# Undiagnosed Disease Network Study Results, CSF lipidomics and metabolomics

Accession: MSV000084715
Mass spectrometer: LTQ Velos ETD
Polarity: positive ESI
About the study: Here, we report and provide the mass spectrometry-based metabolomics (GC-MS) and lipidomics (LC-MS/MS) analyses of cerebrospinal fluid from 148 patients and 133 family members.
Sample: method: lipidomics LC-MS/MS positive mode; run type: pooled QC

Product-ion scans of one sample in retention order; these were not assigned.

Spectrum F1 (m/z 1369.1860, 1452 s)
m/z | int
1248.9210 | 125
1337.0403 | 999
1352.9902 | 141

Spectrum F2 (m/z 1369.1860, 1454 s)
m/z | int
1248.1313 | 106
1335.9937 | 999
1351.2115 | 37
1352.1034 | 132

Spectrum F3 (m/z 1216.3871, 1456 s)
m/z | int
710.4259 | 362
1054.4137 | 339
1067.1377 | 346
1081.7461 | 420
1085.6207 | 435
1157.9589 | 565
1159.0846 | 999
1171.2047 | 457
1199.0479 | 508
1211.4338 | 503

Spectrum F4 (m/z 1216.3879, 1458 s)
m/z | int
528.4467 | 645
669.1833 | 741
960.7014 | 509
1020.7502 | 798
1032.9111 | 660
1098.1385 | 842
1131.0989 | 999
1131.8839 | 595
1156.2886 | 612
1157.9764 | 812

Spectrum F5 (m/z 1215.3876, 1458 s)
m/z | int
519.2357 | 294
839.4594 | 180
853.1373 | 232
1099.0399 | 234
1130.2019 | 999
1157.9301 | 165
1176.6371 | 456
1179.8916 | 222
1197.1434 | 745
1197.9208 | 487

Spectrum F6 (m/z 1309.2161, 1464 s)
m/z | int
1101.1195 | 53
1115.1055 | 51
1188.0797 | 38
1189.1493 | 258
1276.6224 | 369
1277.2310 | 999
1277.8806 | 30
1292.2573 | 86
1293.2365 | 327

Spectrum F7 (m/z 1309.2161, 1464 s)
m/z | int
1100.1732 | 45
1114.2504 | 53
1187.2219 | 57
1188.2091 | 291
1275.5453 | 307
1276.2335 | 999
1292.0823 | 388

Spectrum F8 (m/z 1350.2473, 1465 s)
m/z | int
761.0670 | 285
1074.2081 | 322
1148.0568 | 542
1158.1138 | 261
1209.2988 | 508
1233.8046 | 999
1291.2269 | 608
1316.2362 | 319
1333.3459 | 992
1335.2488 | 508

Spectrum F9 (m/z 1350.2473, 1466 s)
m/z | int
1133.5011 | 567
1164.8842 | 691
1200.1895 | 805
1218.8822 | 699
1265.9407 | 794
1283.0088 | 506
1293.0679 | 609
1302.1748 | 649
1303.0996 | 628
1313.5134 | 999

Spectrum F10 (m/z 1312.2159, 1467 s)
m/z | int
1103.0613 | 41
1117.2032 | 66
1189.2778 | 46
1190.2427 | 77
1191.2090 | 434
1205.0203 | 47
1278.4215 | 277
1279.2284 | 999
1294.6229 | 124
1295.2704 | 425

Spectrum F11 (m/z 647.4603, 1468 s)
m/z | int
147.1175 | 9
189.1647 | 9
347.1788 | 45
385.2307 | 17
403.2414 | 13
441.2937 | 130
442.2971 | 29
591.3994 | 35
592.4028 | 10
647.4614 | 999

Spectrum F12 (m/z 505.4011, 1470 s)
m/z | int
281.0260 | 832
282.0858 | 392
283.0037 | 999
301.0460 | 171
343.0880 | 187
417.0292 | 665
445.2094 | 161
487.3028 | 207
488.3797 | 193
497.0168 | 618

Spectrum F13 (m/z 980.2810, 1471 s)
m/z | int
149.0456 | 682
221.0853 | 932
225.0440 | 501
281.0525 | 999
285.0110 | 264
299.0630 | 593
341.0193 | 947
355.0715 | 849
359.0303 | 599
415.0389 | 450

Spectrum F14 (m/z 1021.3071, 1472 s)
m/z | int
471.4479 | 395
491.0529 | 538
885.1365 | 513
922.5963 | 563
935.6636 | 999
936.6833 | 638
958.6109 | 519
960.8193 | 671
961.8994 | 403
977.9420 | 374

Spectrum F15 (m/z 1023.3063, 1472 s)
m/z | int
608.3770 | 213
839.7200 | 98
852.5915 | 109
877.5794 | 122
893.5895 | 140
963.1022 | 240
963.9066 | 633
964.7935 | 999
985.6409 | 218
987.3014 | 191

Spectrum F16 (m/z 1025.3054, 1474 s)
m/z | int
723.1573 | 507
803.0026 | 498
864.7390 | 458
920.9595 | 502
936.8829 | 738
940.4495 | 606
942.7259 | 429
965.6264 | 999
987.6641 | 580
1006.9372 | 568

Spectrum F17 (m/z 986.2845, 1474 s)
m/z | int
281.0360 | 430
283.0155 | 571
357.0029 | 472
430.0837 | 486
431.0613 | 999
432.0563 | 724
433.0452 | 591
505.0736 | 623
506.0645 | 669
507.0552 | 623

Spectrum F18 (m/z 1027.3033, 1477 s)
m/z | int
355.2170 | 394
429.0923 | 285
430.0814 | 260
943.0877 | 257
967.7838 | 566
968.7841 | 250
971.6606 | 810
998.0465 | 999
1009.1967 | 390
1010.0148 | 529

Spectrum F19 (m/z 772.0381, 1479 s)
m/z | int
134.0605 | 59
152.0711 | 999
452.5465 | 32
453.5530 | 31
471.5636 | 188
472.5697 | 146

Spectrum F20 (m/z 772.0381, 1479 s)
m/z | int
472.5038 | 999
473.4941 | 35

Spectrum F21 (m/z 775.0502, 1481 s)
m/z | int
134.0605 | 63
152.0712 | 999
153.0746 | 421
154.0765 | 72
472.5701 | 98
473.5728 | 249
474.5757 | 213

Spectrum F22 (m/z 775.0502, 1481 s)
m/z | int
472.7090 | 591
474.5704 | 999
475.5257 | 38

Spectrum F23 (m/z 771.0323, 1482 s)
m/z | int
134.0604 | 40
152.0711 | 999
470.5575 | 200
471.5636 | 357
472.5696 | 163
771.0323 | 75

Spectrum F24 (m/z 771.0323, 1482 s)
m/z | int
469.9246 | 92
470.7230 | 999
472.5327 | 767

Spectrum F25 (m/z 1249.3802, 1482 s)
m/z | int
207.0707 | 66
223.0631 | 67
237.0801 | 999
238.0805 | 122
239.0775 | 129
311.1030 | 44
563.0353 | 43
762.5281 | 45
910.3336 | 45
928.3806 | 42

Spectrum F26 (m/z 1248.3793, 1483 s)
m/z | int
223.0642 | 113
237.0801 | 999
238.0814 | 190
279.1081 | 53
352.1313 | 48
353.7064 | 52
553.8457 | 50
877.0804 | 48
949.3930 | 54
984.9171 | 51

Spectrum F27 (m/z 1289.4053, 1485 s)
m/z | int
969.6387 | 464
1036.8037 | 342
1202.1293 | 513
1205.3434 | 735
1233.2445 | 393
1237.8971 | 664
1240.2111 | 429
1242.9174 | 999
1271.5708 | 686
1273.1844 | 564

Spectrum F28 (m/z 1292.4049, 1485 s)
m/z | int
355.0968 | 801
445.0246 | 999
703.5910 | 499
803.7137 | 626
1125.0905 | 446
1207.6241 | 505
1220.8835 | 554
1232.1827 | 423
1274.6603 | 735
1283.6925 | 490

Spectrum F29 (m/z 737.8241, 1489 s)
m/z | int
134.0606 | 65
152.0712 | 999
153.0747 | 44
437.3503 | 149
471.5639 | 135

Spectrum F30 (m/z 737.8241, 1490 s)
m/z | int
152.0676 | 49
437.3442 | 901
438.3134 | 62
471.5321 | 999

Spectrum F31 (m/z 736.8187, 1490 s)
m/z | int
152.0441 | 45
418.3603 | 32
437.3657 | 999
438.3468 | 59
453.6641 | 30
469.5535 | 112
471.5755 | 476

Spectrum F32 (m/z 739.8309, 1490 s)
m/z | int
134.0607 | 72
152.0713 | 999
153.0747 | 292
437.3504 | 79
438.3541 | 139
439.3573 | 42
471.5641 | 61
472.5673 | 105
473.5700 | 31

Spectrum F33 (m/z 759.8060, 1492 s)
m/z | int
759.1589 | 374
759.8961 | 999

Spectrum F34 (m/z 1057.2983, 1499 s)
m/z | int
281.0183 | 471
355.0692 | 999
356.0675 | 739
357.0588 | 582
429.1899 | 380
430.0834 | 402
431.1644 | 323
504.1326 | 394
505.0861 | 372
1040.2318 | 589

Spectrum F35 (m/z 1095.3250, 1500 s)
m/z | int
727.5347 | 290
791.3291 | 169
1010.7832 | 781
1032.2715 | 611
1035.9369 | 246
1048.6913 | 487
1059.6902 | 236
1075.8583 | 999
1076.7034 | 782
1077.6144 | 988

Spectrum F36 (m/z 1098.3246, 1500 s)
m/z | int
527.5507 | 198
877.6058 | 163
899.8444 | 242
915.8411 | 327
1037.2144 | 462
1039.7703 | 999
1047.6866 | 194
1075.7913 | 717
1076.8353 | 367
1087.4512 | 285

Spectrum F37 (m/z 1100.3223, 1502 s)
m/z | int
355.2587 | 154
429.1679 | 91
451.5202 | 85
503.1005 | 84
987.7769 | 97
1012.1189 | 83
1040.6655 | 999
1041.7656 | 932
1074.9430 | 591
1076.3408 | 214

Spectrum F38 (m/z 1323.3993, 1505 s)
m/z | int
163.0600 | 59
207.0691 | 55
223.0634 | 82
237.0802 | 999
238.0802 | 222
239.0772 | 118
403.8668 | 46
592.9331 | 48
986.0389 | 44
1043.7825 | 53

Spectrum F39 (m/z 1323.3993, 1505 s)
m/z | int
149.0434 | 36
163.0614 | 43
207.0692 | 67
223.0650 | 122
237.0801 | 999
238.0810 | 179
281.0469 | 35
311.0995 | 54
456.3916 | 32
497.2442 | 33

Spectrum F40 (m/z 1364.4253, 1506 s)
m/z | int
449.2554 | 360
1081.8141 | 670
1234.2362 | 999
1259.8407 | 422
1306.5364 | 637
1307.4866 | 578
1314.3123 | 463
1315.1123 | 357
1316.6077 | 404
1347.4413 | 700

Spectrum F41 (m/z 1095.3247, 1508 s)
m/z | int
761.7028 | 197
763.2951 | 132
973.9246 | 186
1016.7257 | 119
1051.0466 | 267
1062.7675 | 134
1074.9766 | 999
1078.0322 | 159
1078.9005 | 352
1079.9270 | 769

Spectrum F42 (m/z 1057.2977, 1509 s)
m/z | int
281.0904 | 445
355.0789 | 999
356.0817 | 695
357.0938 | 795
429.0948 | 528
430.1229 | 332
431.1018 | 321
504.1192 | 414
506.0629 | 284
1040.2188 | 615

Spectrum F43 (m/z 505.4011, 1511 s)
m/z | int
253.1025 | 298
417.1136 | 177
420.1781 | 128
445.2165 | 346
447.2414 | 541
469.4434 | 141
487.4944 | 915
488.2959 | 761
496.8526 | 999
497.4954 | 362

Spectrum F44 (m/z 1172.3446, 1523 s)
m/z | int
668.2968 | 67
837.8796 | 60
1083.8480 | 138
1087.8383 | 86
1114.7202 | 213
1154.9421 | 999

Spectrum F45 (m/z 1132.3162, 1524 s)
m/z | int
281.0368 | 332
341.1172 | 349
355.1019 | 840
356.1639 | 443
357.1078 | 717
429.0602 | 914
430.1555 | 655
431.0876 | 999
432.1483 | 526
1115.2544 | 602

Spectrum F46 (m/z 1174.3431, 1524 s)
m/z | int
282.1004 | 719
283.0363 | 183
298.7922 | 841
355.1021 | 811
810.7184 | 886
832.9116 | 744
1113.8940 | 694
1115.0522 | 999
1148.3767 | 594
1155.8119 | 662

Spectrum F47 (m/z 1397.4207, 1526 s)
m/z | int
149.0445 | 98
198.1828 | 48
207.0708 | 51
223.0644 | 91
237.0803 | 999
238.0818 | 156
239.0776 | 105
311.0957 | 52
448.2023 | 46
735.9683 | 43

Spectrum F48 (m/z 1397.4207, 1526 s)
m/z | int
98.0438 | 41
193.1987 | 39
223.0642 | 121
225.0412 | 47
232.9699 | 38
237.0801 | 999
238.0818 | 152
288.8636 | 41
311.0962 | 48
475.5180 | 47

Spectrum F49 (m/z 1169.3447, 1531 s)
m/z | int
782.5275 | 327
806.6794 | 263
818.2653 | 259
939.1672 | 252
1018.3316 | 350
1061.6226 | 658
1111.9238 | 512
1129.3728 | 535
1153.9012 | 382
1162.2350 | 999

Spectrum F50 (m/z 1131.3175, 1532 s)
m/z | int
341.0802 | 321
355.0697 | 999
356.0681 | 819
357.1508 | 397
429.0947 | 789
430.1294 | 908
431.0822 | 812
432.0513 | 327
504.1907 | 318
1114.2966 | 592

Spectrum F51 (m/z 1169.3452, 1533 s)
m/z | int
656.5192 | 120
849.7750 | 139
930.5206 | 138
1109.8209 | 282
1110.6658 | 121
1113.8273 | 999
1114.9872 | 469
1132.0817 | 203
1152.3926 | 995
1153.0641 | 294

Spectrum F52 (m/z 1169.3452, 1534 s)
m/z | int
1019.6172 | 265
1053.2000 | 255
1070.2041 | 182
1084.9979 | 169
1113.7404 | 999
1133.6042 | 260
1149.9691 | 162
1150.9883 | 460
1151.9144 | 832
1152.9374 | 246

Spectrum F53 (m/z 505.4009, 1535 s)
m/z | int
253.1112 | 111
421.0211 | 93
445.1855 | 163
447.1932 | 183
469.3480 | 67
487.3228 | 282
488.2906 | 206
496.8071 | 369
497.4297 | 123
505.3980 | 999

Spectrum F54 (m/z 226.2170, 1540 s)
m/z | int
86.1136 | 777
100.1133 | 999
140.1462 | 121
141.1073 | 451
150.1712 | 162
166.0803 | 680
167.1952 | 438
168.1994 | 273
184.1719 | 89
208.2004 | 229

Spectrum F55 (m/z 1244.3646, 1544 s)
m/z | int
280.9319 | 302
835.8940 | 974
1079.9768 | 999
1203.6804 | 334
1209.1360 | 203
1211.1036 | 175
1212.8473 | 589
1227.4319 | 720

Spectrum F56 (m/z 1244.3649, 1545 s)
m/z | int
978.1090 | 242
1159.0746 | 999
1168.3381 | 568
1184.3761 | 116
1193.3732 | 342
1202.6996 | 437
1207.9740 | 344
1208.6227 | 272
1226.2720 | 538
1226.9674 | 535

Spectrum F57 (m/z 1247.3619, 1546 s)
m/z | int
800.5392 | 230
962.9292 | 230
1052.9082 | 999
1053.8594 | 206
1103.9988 | 171
1189.8774 | 634
1200.1393 | 452
1213.9982 | 399
1236.5624 | 209

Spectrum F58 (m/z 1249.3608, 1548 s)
m/z | int
705.4566 | 453
1087.0420 | 835
1115.0953 | 535
1122.0778 | 489
1161.6604 | 436
1213.5419 | 556
1226.5490 | 599
1231.1039 | 686
1231.8143 | 999
1237.8909 | 647

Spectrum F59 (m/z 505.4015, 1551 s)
m/z | int
253.1077 | 229
280.9992 | 182
282.0268 | 182
283.0145 | 527
417.1758 | 262
445.3030 | 183
447.2581 | 252
487.4084 | 585
488.2925 | 461
497.0908 | 999

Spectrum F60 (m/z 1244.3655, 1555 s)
m/z | int
948.0385 | 189
1056.5388 | 338
1160.8505 | 259
1187.3317 | 295
1188.9436 | 494
1208.7397 | 400
1210.3893 | 280
1212.8900 | 190
1228.1329 | 999
1228.9993 | 557

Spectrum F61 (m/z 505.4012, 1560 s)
m/z | int
253.0828 | 180
281.0185 | 543
282.0851 | 240
283.0801 | 757
343.0693 | 180
417.0571 | 504
445.1649 | 227
487.3544 | 485
488.2865 | 528
497.0881 | 999

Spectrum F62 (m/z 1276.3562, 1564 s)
m/z | int
280.9809 | 348
298.9864 | 71
324.9215 | 105
340.9953 | 320
355.0434 | 999
415.0266 | 71
428.9915 | 999
503.0526 | 633
577.1914 | 74
1259.1824 | 177

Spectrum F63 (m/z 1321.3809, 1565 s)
m/z | int
730.2216 | 999
918.9553 | 477
1011.2054 | 420
1236.4603 | 528
1260.3369 | 513
1261.3101 | 755
1269.2120 | 525
1271.0712 | 613
1283.8743 | 863
1294.9165 | 390

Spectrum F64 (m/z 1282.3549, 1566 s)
m/z | int
355.0786 | 452
356.0123 | 453
357.0677 | 682
429.0219 | 526
431.0554 | 999
432.0507 | 409
433.1779 | 529
505.0772 | 471
506.3001 | 422
1265.2021 | 385

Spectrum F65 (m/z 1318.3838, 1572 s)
m/z | int
1077.3717 | 752
1153.8832 | 468
1160.1631 | 496
1169.4832 | 505
1259.3199 | 999
1263.0253 | 497
1272.1888 | 432
1273.1418 | 412
1301.2045 | 918
1303.5476 | 482

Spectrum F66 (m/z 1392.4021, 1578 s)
m/z | int
837.3666 | 464
1058.1305 | 459
1232.2574 | 907
1239.0563 | 577
1292.2386 | 535
1330.3108 | 538
1332.6227 | 767
1333.3258 | 515
1351.0001 | 476
1374.8494 | 999

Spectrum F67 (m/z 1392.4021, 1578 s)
m/z | int
789.8479 | 160
953.8043 | 341
1309.2456 | 206
1315.0039 | 197
1347.7311 | 282
1356.9777 | 239
1360.9661 | 251
1361.8529 | 242
1374.0443 | 181
1374.9678 | 999

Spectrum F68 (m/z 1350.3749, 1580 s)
m/z | int
281.0214 | 179
324.9789 | 101
341.0073 | 277
355.0511 | 813
359.0549 | 62
415.1415 | 72
429.0520 | 999
503.1501 | 472
577.1052 | 83
1332.8724 | 71

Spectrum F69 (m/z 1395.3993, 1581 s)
m/z | int
940.0538 | 822
1045.0552 | 258
1095.0366 | 261
1238.7936 | 620
1321.1437 | 296
1331.2982 | 566
1336.2020 | 571
1346.7551 | 450
1351.2477 | 628
1359.8492 | 999

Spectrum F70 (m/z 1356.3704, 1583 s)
m/z | int
355.0742 | 50
356.0170 | 49
357.1525 | 64
358.1379 | 40
429.0948 | 49
430.0577 | 65
431.1615 | 82
432.1475 | 44
505.2238 | 39
1356.3691 | 999

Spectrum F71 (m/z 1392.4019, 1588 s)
m/z | int
1231.3325 | 929
1292.5649 | 668
1298.2198 | 422
1303.2180 | 439
1328.3938 | 907
1343.1403 | 999
1351.3800 | 601
1354.8145 | 992
1358.2301 | 418
1375.0903 | 640

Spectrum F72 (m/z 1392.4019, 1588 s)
m/z | int
1315.0599 | 412
1327.2653 | 978
1330.0836 | 368
1332.2404 | 307
1343.8108 | 365
1347.2638 | 544
1348.0624 | 294
1361.5587 | 331
1374.9753 | 999
1389.1537 | 485

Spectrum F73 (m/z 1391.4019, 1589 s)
m/z | int
771.6677 | 275
1071.3022 | 260
1296.3141 | 307
1306.5074 | 256
1326.1986 | 619
1328.0348 | 280
1331.7904 | 402
1355.0031 | 262
1355.6796 | 280
1374.0774 | 999

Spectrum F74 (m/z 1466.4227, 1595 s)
m/z | int
1370.3799 | 457
1374.5686 | 670
1406.8959 | 336
1408.8063 | 999
1411.8180 | 222
1415.7909 | 671
1420.7612 | 709
1432.0555 | 487
1448.8330 | 499
1450.2769 | 544

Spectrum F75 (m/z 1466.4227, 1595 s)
m/z | int
823.9429 | 290
849.6963 | 378
1112.4703 | 967
1161.2025 | 999
1185.8683 | 214
1349.1602 | 224
1448.1981 | 585
1450.3872 | 267
1464.8530 | 153

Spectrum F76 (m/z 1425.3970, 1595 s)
m/z | int
149.0455 | 691
221.0851 | 999
225.0437 | 711
267.0006 | 285
281.0518 | 948
285.0105 | 326
299.0625 | 627
341.0187 | 698
355.0706 | 524
359.0300 | 423

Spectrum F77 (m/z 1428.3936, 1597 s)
m/z | int
340.9230 | 455
355.1686 | 966
355.9915 | 819
357.0709 | 664
429.1202 | 999
430.0673 | 928
431.0363 | 838
503.0341 | 671
504.0648 | 508
505.1703 | 641

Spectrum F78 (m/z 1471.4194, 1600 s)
m/z | int
1261.4324 | 709
1278.9015 | 504
1339.0544 | 540
1386.2875 | 706
1388.2185 | 455
1406.0220 | 761
1411.1710 | 634
1428.2770 | 735
1452.9324 | 496
1454.2047 | 999

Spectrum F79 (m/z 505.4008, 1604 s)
m/z | int
253.1461 | 312
281.1421 | 133
283.1056 | 233
445.3803 | 266
447.3016 | 191
462.0099 | 134
487.4167 | 699
488.3318 | 453
496.8519 | 999
497.4806 | 414

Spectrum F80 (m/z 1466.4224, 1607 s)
m/z | int
1019.6436 | 343
1382.1880 | 427
1389.3690 | 322
1406.3394 | 281
1410.1483 | 418
1411.2860 | 306
1431.5115 | 386
1449.3539 | 999
1450.3113 | 995
1451.1316 | 262

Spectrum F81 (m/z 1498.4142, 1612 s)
m/z | int
324.9987 | 121
326.9834 | 50
341.0089 | 304
355.0257 | 749
358.9174 | 32
369.1729 | 68
415.0699 | 98
429.0396 | 999
503.0572 | 625
577.0764 | 80

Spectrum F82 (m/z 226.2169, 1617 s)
m/z | int
123.1250 | 118
140.1716 | 47
141.1009 | 301
166.1189 | 356
167.1628 | 318
168.1906 | 186
184.2104 | 46
208.1914 | 129
209.2496 | 39
226.2145 | 999

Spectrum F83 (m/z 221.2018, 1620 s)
m/z | int
161.1179 | 427
161.9796 | 460
163.1547 | 304
164.1271 | 188
165.1995 | 269
175.1626 | 426
179.1572 | 221
193.1501 | 425
203.1409 | 999
204.0932 | 615

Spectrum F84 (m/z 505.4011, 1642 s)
m/z | int
253.0789 | 245
268.9645 | 88
417.2839 | 90
445.1380 | 110
446.1918 | 110
447.1747 | 165
470.2009 | 65
487.2863 | 354
488.3663 | 338
497.0538 | 999

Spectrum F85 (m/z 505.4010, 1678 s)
m/z | int
253.0058 | 164
379.3620 | 119
417.1929 | 165
445.2421 | 213
446.0110 | 142
447.1207 | 215
487.2959 | 813
488.2017 | 556
496.7807 | 999
497.4278 | 421

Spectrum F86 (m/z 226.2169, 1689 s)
m/z | int
100.1141 | 999
123.1000 | 175
141.1564 | 500
150.0916 | 119
166.1408 | 690
167.1674 | 582
184.2187 | 110
185.0631 | 31
208.1257 | 193
209.1646 | 60

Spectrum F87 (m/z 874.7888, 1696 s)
m/z | int
95.0857 | 12
582.5524 | 312
583.5563 | 66
584.5685 | 103
585.5720 | 20
604.5343 | 258
605.5385 | 57
606.5508 | 67
607.5530 | 14
874.7917 | 999

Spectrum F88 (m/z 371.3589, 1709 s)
m/z | int
147.1176 | 13
148.1207 | 11
150.1365 | 11
162.1361 | 13
176.1518 | 11
216.1832 | 13
244.2151 | 14
258.2313 | 10
261.2497 | 10
371.3596 | 999

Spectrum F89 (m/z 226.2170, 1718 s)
m/z | int
86.1152 | 999
141.1300 | 508
150.1893 | 100
166.1232 | 980
167.1757 | 759
168.1644 | 348
169.1380 | 78
185.1734 | 52
208.2004 | 240
209.1770 | 124

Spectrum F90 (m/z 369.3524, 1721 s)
m/z | int
135.0823 | 478
147.1297 | 463
161.1464 | 772
189.1635 | 606
203.1616 | 524
233.2437 | 706
243.2003 | 999
257.2317 | 618
259.2498 | 594
287.2645 | 611

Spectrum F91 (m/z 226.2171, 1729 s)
m/z | int
100.1291 | 999
123.0786 | 168
140.1116 | 138
141.0991 | 510
150.0735 | 131
166.0554 | 977
167.1317 | 668
168.2197 | 358
208.1975 | 235
209.2374 | 136

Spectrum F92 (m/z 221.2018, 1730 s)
m/z | int
161.0639 | 294
162.0654 | 302
163.1965 | 146
165.2095 | 88
173.2162 | 84
175.0987 | 119
179.0301 | 206
193.1928 | 153
203.1819 | 999
204.0294 | 474

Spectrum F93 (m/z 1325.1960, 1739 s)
m/z | int
673.7599 | 880
674.7766 | 999
1045.0334 | 312
1071.2441 | 280
1262.3446 | 405
1264.2892 | 330
1267.2333 | 453
1295.1974 | 751
1307.2827 | 465
1313.2369 | 325

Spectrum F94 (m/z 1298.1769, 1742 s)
m/z | int
647.7309 | 87
673.7285 | 399
1063.5704 | 73
1239.8889 | 77
1248.9484 | 153
1268.2402 | 144
1279.0493 | 999
1280.2550 | 257
1281.0088 | 227
1281.7550 | 96

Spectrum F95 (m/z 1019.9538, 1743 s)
m/z | int
367.2879 | 35
369.3028 | 999
649.5947 | 121
651.5878 | 310
689.6827 | 43
697.6354 | 42
731.5978 | 150
737.6642 | 283
743.7062 | 36
1019.9395 | 225

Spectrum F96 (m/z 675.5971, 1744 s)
m/z | int
305.2516 | 999
306.2233 | 754
307.2133 | 90
370.3500 | 50

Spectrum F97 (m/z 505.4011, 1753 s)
m/z | int
389.2638 | 123
417.2357 | 86
420.9913 | 85
431.2879 | 95
445.1715 | 204
446.0826 | 133
447.3363 | 222
487.3113 | 388
488.3011 | 492
497.0715 | 999

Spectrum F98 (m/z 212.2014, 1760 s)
m/z | int
100.1380 | 999
127.1106 | 104
136.1310 | 68
141.1665 | 711
152.1368 | 666
153.1756 | 492
154.1888 | 142
155.0996 | 149
170.2191 | 80
195.2395 | 175

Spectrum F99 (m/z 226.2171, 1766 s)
m/z | int
86.1033 | 538
100.1238 | 590
123.1088 | 110
141.1148 | 323
150.1314 | 93
166.1078 | 671
167.1174 | 441
168.1927 | 201
208.2102 | 101
226.2192 | 999

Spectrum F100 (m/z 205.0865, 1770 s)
m/z | int
204.1391 | 16
204.1759 | 82
205.0147 | 27
205.0477 | 37
205.0868 | 98
205.1327 | 226
205.1706 | 999
205.1939 | 53
